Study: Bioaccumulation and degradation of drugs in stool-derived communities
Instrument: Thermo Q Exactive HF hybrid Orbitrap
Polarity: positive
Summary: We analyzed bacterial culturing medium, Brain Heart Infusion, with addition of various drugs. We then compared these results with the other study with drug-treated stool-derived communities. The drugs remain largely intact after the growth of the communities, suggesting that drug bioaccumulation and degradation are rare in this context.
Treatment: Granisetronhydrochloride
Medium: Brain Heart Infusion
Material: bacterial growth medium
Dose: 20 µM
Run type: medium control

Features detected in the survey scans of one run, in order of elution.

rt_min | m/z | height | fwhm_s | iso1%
2.73 | 421.2556 | 6.8e5 | 2 | -
2.73 | 272.1243 | 6.0e5 | 2 | -
2.73 | 835.4186 | 5.8e5 | 2 | -
2.73 | 609.2281 | 5.5e5 | 2 | -
2.73 | 409.2192 | 5.2e5 | 2 | -
2.73 | 274.1519 | 4.8e5 | 3 | -
2.73 | 393.1784 | 4.7e5 | 3 | -
2.73 | 488.3194 | 4.4e5 | 3 | -
2.73 | 263.1504 | 4.2e5 | 2 | -
2.73 | 371.1927 | 3.5e5 | 4 | -
2.73 | 438.2346 | 3.5e5 | 2 | -
2.73 | 813.4355 | 4.8e6 | 2 | 46
2.73 | 430.2296 | 4.1e6 | 3 | 18
2.73 | 390.1870 | 3.8e6 | 2 | 16
2.73 | 244.6471 | 2.7e6 | 2 | 29
2.73 | 571.3088 | 1.9e6 | 2 | 35
2.73 | 301.1506 | 1.7e6 | 3 | -
2.73 | 488.2877 | 1.7e6 | 3 | 28
2.73 | 134.0813 | 1.7e6 | 2 | -
2.73 | 95.0607 | 1.6e6 | 3 | -
2.73 | 662.3257 | 1.5e6 | 4 | 47
2.73 | 458.2250 | 1.3e6 | 2 | -
2.73 | 422.2133 | 1.3e6 | 3 | -
2.73 | 282.1813 | 7.6e5 | 3 | -
2.73 | 387.1511 | 6.1e5 | 3 | -
2.73 | 152.0568 | 5.5e5 | 2 | -
2.73 | 193.0642 | 5.0e5 | 2 | -
2.73 | 472.2042 | 4.9e5 | 2 | -
2.74 | 528.2663 | 2.6e6 | 3 | 24
2.74 | 450.2560 | 1.6e6 | 3 | -
2.74 | 868.4048 | 1.1e6 | 2 | 46
2.74 | 559.3272 | 1.1e6 | 3 | 28
2.74 | 284.1969 | 9.4e5 | 2 | -
2.74 | 516.2670 | 9.0e5 | 2 | -
2.74 | 338.1350 | 7.4e5 | 2 | -
2.74 | 385.2558 | 7.3e5 | 7 | -
2.74 | 269.1242 | 5.7e5 | 3 | -
2.74 | 406.1825 | 5.3e5 | 2 | -
2.74 | 235.1189 | 5.2e5 | 14 | -
2.74 | 224.1128 | 4.7e5 | 4 | -
2.74 | 567.2749 | 4.6e5 | 2 | -
2.74 | 608.2964 | 3.7e5 | 2 | -
2.75 | 357.1770 | 3.5e6 | 2 | -
2.75 | 310.1398 | 3.3e6 | 2 | -
2.75 | 91.5521 | 2.7e6 | 2 | -
2.75 | 110.0715 | 2.2e6 | 3 | -
2.75 | 120.0809 | 2.1e6 | 16 | -
2.75 | 212.1758 | 2.1e6 | 2 | -
2.75 | 157.0972 | 2.0e6 | 2 | -
2.75 | 478.2300 | 1.8e6 | 2 | -
2.75 | 91.5540 | 1.8e6 | 2 | -
2.75 | 251.1502 | 1.7e6 | 2 | -
2.75 | 129.1023 | 1.5e6 | 2 | -
2.75 | 416.2865 | 1.4e6 | 5 | -
2.75 | 275.1351 | 1.2e6 | 2 | -
2.75 | 361.2082 | 1.1e6 | 5 | -
2.75 | 64.7019 | 9.6e5 | 2 | -
2.75 | 393.2498 | 8.6e5 | 3 | -
2.75 | 158.1176 | 8.1e5 | 8 | -
2.75 | 474.3287 | 8.0e5 | 2 | -
2.75 | 430.3023 | 7.8e5 | 11 | -
2.75 | 284.1219 | 7.8e5 | 2 | -
2.75 | 322.1432 | 6.2e5 | 2 | -
2.75 | 638.4232 | 5.9e5 | 4 | -
2.75 | 227.1391 | 5.5e5 | 4 | -
2.75 | 91.8030 | 5.0e5 | 2 | -
2.75 | 234.1239 | 5.0e5 | 2 | -
2.75 | 496.7618 | 4.5e5 | 3 | -
2.75 | 145.5788 | 4.5e5 | 2 | -
2.75 | 447.2087 | 4.3e5 | 4 | -
2.75 | 280.1675 | 4.1e5 | 3 | -
2.75 | 291.6659 | 4.0e5 | 2 | -
2.75 | 476.2621 | 4.0e5 | 2 | -
2.75 | 573.3143 | 2.1e6 | 3 | 34
2.75 | 595.3203 | 1.9e6 | 2 | -
2.75 | 263.1140 | 1.5e6 | 2 | -
2.75 | 543.2775 | 1.5e6 | 2 | -
2.75 | 316.1505 | 1.4e6 | 2 | -
2.75 | 375.2391 | 1.1e6 | 2 | -
2.75 | 218.1137 | 9.5e5 | 4 | -
2.75 | 360.2686 | 7.8e5 | 5 | -
2.75 | 193.1316 | 7.4e5 | 4 | -
2.75 | 295.2492 | 7.4e5 | 2 | -
2.75 | 386.2034 | 7.0e5 | 4 | -
2.75 | 242.1249 | 6.6e5 | 1 | -
2.75 | 654.8627 | 5.9e5 | 2 | 78
2.75 | 279.1452 | 5.7e5 | 2 | -
2.75 | 240.1707 | 4.6e5 | 2 | -
2.75 | 388.1952 | 4.2e5 | 2 | -
2.76 | 437.2508 | 3.3e6 | 5 | -
2.76 | 345.2498 | 2.6e6 | 3 | -
2.76 | 357.2496 | 2.1e6 | 4 | 20
2.76 | 231.1107 | 1.9e6 | 2 | -
2.76 | 557.3656 | 1.2e6 | 3 | 36
2.76 | 659.3359 | 1.2e6 | 2 | -
2.76 | 459.2201 | 1.0e6 | 2 | -
2.76 | 179.1284 | 9.0e5 | 5 | -
2.76 | 562.2719 | 7.8e5 | 3 | -
2.76 | 265.1297 | 6.2e5 | 2 | -
2.76 | 674.2989 | 5.6e5 | 2 | -
